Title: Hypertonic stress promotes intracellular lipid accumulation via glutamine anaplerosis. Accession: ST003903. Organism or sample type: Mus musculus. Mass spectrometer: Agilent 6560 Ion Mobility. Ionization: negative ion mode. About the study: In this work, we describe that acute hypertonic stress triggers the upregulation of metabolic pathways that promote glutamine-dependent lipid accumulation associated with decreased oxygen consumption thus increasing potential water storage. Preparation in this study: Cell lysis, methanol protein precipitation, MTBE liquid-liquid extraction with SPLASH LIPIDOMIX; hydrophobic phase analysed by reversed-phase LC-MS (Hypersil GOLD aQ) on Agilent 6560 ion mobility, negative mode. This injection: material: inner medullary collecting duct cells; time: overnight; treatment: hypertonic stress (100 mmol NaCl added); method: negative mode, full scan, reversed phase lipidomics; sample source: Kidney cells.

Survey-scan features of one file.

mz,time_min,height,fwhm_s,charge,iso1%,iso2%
775.7508,15.24,2.8e4,14,1,66,-
835.6226,15.24,2.7e4,24,-,-,-
831.6599,15.26,2.4e6,12,1,50,14
899.6463,15.26,7.8e4,14,1,56,18
848.6500,15.26,2.5e4,17,1,57,-
842.6694,15.28,3.5e4,7,-,-,-
808.6214,15.29,3.8e4,13,1,60,-
883.6902,15.29,3.3e4,18,1,59,-
756.5915,15.31,1.0e6,8,1,46,-
782.6068,15.31,4.5e5,9,1,49,-
1569.2645,15.31,3.8e4,8,1,104,61
824.5827,15.33,3.2e4,8,1,56,-
692.6203,15.34,2.0e6,8,1,45,11
1163.7492,15.34,3.0e4,31,1,69,27
646.6140,15.36,3.9e4,8,1,52,-
165.0192,15.36,3.2e4,22,-,-,-
666.6047,15.38,1.9e6,6,1,44,10
620.5988,15.38,4.5e4,7,1,52,-
791.7492,15.39,4.2e4,17,1,61,-
784.6217,15.41,3.2e5,11,1,49,14
817.6386,15.41,8.7e4,7,-,-,-
732.5905,15.41,4.0e4,8,1,49,73
758.6069,15.43,7.4e5,9,1,49,15
843.6559,15.44,1.3e5,8,-,-,-
787.7535,15.44,3.5e4,10,1,56,-
833.6123,15.44,3.0e4,5,-,-,-
850.6324,15.46,4.0e4,7,1,57,-
717.7125,15.51,1.1e5,10,1,50,19
826.6326,15.54,1.9e5,9,1,54,16
856.6889,15.58,7.5e5,6,-,-,-
800.6177,15.58,3.6e5,8,1,49,14
924.6755,15.58,3.4e4,7,-,-,-
810.6816,15.58,3.3e4,6,1,53,-
860.6871,15.59,5.0e4,16,-,-,-
747.7236,15.61,7.6e4,10,1,59,20
712.6467,15.66,4.0e4,7,1,50,-
680.6207,15.69,1.5e5,6,1,44,12
834.6662,15.73,2.6e4,15,-,-,-
871.6839,15.74,5.3e4,22,-,-,-
678.6409,15.76,3.6e4,8,1,51,-
845.6740,15.79,3.1e5,16,-,-,-
1009.7472,15.83,2.7e4,12,1,71,-
810.6378,15.89,5.0e4,9,1,50,-
986.7571,15.89,3.7e4,10,1,64,-
784.6225,15.91,2.6e5,8,1,49,-
960.7421,15.92,5.8e4,7,1,66,26
720.6520,15.92,3.0e4,12,1,59,-
694.6362,15.97,2.6e6,7,1,45,11
112.9854,15.97,1.3e5,175,-,-,-
648.6305,15.97,4.6e4,7,1,54,-
684.6065,15.97,3.7e4,6,1,48,47
711.6255,15.97,3.5e4,6,1,49,-
762.6225,15.99,4.1e4,7,1,54,-
833.7960,15.99,3.3e4,17,1,54,-
812.6521,15.99,2.6e4,9,1,51,-
786.6375,16.02,1.7e5,9,1,52,15
898.6897,16.04,3.8e4,16,1,64,24
914.6834,16.06,1.6e5,14,1,57,18
885.7063,16.06,7.7e4,18,1,59,19
872.6750,16.07,3.3e5,16,1,55,17
859.6913,16.11,2.9e6,18,1,52,14
846.6601,16.11,7.1e5,19,1,54,16
888.6694,16.11,1.7e5,21,1,54,18
1674.3789,16.11,4.1e4,12,1,114,61
1004.7681,16.11,3.4e4,7,1,75,-
927.6778,16.12,1.2e5,21,1,57,17
759.7593,16.12,8.3e4,11,1,52,21
849.6656,16.14,4.1e4,21,1,36,27
828.6483,16.17,2.1e5,8,1,55,17
820.6430,16.22,8.9e4,25,1,50,16
789.7697,16.22,5.6e4,9,1,59,23
1011.7626,16.22,2.8e4,10,1,72,40
1037.7780,16.22,2.7e4,10,1,69,29
980.7673,16.27,2.9e4,10,1,67,-
954.7522,16.29,5.2e4,9,1,74,23
988.7728,16.39,2.9e4,10,1,74,-
938.7575,16.59,6.1e4,7,1,65,-
801.8058,16.67,4.7e4,13,1,58,25
982.7837,16.74,1.2e5,8,1,63,22
831.8157,16.74,2.8e4,13,1,59,33
1371.9310,17.20,7.1e4,17,1,86,39
1397.9466,17.20,6.9e4,17,1,83,-
917.7037,17.20,3.2e4,26,-,-,-
843.8526,17.20,2.8e4,18,1,58,-
1423.9613,17.24,3.6e4,26,1,82,-
916.7001,17.25,5.5e4,25,-,-,-
874.6900,17.32,7.9e4,31,1,55,17
593.4090,17.34,3.4e4,215,-,-,-
473.2820,17.62,4.3e4,26,1,30,-
1451.9936,17.62,4.2e4,27,1,80,-
1399.9634,17.63,2.1e5,22,1,86,39
1425.9787,17.63,1.3e5,20,1,90,-
1373.9465,17.77,3.4e4,23,1,79,36
248.9730,17.92,1.9e5,374,-,-,-
1454.0095,18.15,5.7e4,23,1,89,-
473.2820,18.20,4.0e4,200,1,34,-
944.9406,18.20,2.6e4,130,-,-,-
1427.9943,18.21,1.6e5,25,1,88,40
1401.9778,18.28,7.8e4,26,1,81,38
1456.0251,18.83,3.9e4,28,1,88,49
1431.0143,18.99,3.4e4,28,-,-,-
1403.9942,19.09,4.0e4,35,1,88,40
1174.0359,19.76,2.9e4,10,1,92,46
341.0050,19.77,2.6e4,448,-,-,-
291.0062,20.49,2.5e4,451,-,-,-
113.0607,22.45,2.8e4,515,-,-,-
596.5261,22.69,3.1e4,6,1,40,-
810.5271,22.79,3.2e4,15,1,55,-
872.6371,22.79,2.7e4,15,1,53,-
844.6060,22.81,4.4e4,15,1,50,16
158.9754,22.83,5.9e4,33,1,17,-
786.5284,22.83,2.6e4,18,1,51,-
788.5445,22.84,2.5e5,18,1,48,13
760.5128,22.86,3.9e4,20,1,52,-
816.5753,22.86,2.9e4,16,1,46,17
666.5092,22.94,2.8e4,25,-,-,-
596.5260,23.08,2.6e4,18,-,-,-
174.9556,23.32,3.5e4,27,-,-,-
130.9659,23.34,3.4e4,27,-,-,-
180.9732,23.46,2.9e4,32,-,-,-
